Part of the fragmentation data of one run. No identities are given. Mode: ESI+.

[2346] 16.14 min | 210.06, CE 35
#m/z|Relative intensity
174.84|62
192.83|1000

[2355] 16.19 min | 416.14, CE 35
#m/z|Relative intensity
151.94|35
284.03|1000

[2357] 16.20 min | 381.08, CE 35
#m/z|Relative intensity
200.99|151
219.02|181
274.95|169
277.00|30
290.99|34
318.92|115
335.24|71
336.91|490
345.07|98
362.91|1000

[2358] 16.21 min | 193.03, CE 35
#m/z|Relative intensity
146.79|104
174.83|1000

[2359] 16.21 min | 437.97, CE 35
#m/z|Relative intensity
393.96|1000

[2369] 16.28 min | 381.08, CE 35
#m/z|Relative intensity
200.92|82
218.90|74
274.95|119
290.90|67
318.99|130
335.23|54
336.40|79
337.08|334
344.99|129
362.97|1000

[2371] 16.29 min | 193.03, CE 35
#m/z|Relative intensity
146.83|104
174.83|1000

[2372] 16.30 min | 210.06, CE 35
#m/z|Relative intensity
174.84|68
192.79|1000

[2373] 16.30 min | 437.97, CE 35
#m/z|Relative intensity
393.93|1000

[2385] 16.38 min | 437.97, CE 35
#m/z|Relative intensity
391.98|50
393.96|1000

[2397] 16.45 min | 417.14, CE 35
#m/z|Relative intensity
284.10|468
285.07|1000
396.97|33

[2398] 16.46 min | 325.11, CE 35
#m/z|Relative intensity
211.99|40
268.09|1000
269.16|223
288.76|62

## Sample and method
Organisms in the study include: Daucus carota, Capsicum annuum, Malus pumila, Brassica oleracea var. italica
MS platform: LTQ-FT (Thermo Fisher Scientific)
Run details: isolate: KDRI2022_SE62_KP014; organism: Cucurbita maxima; tissue: fruit
Study: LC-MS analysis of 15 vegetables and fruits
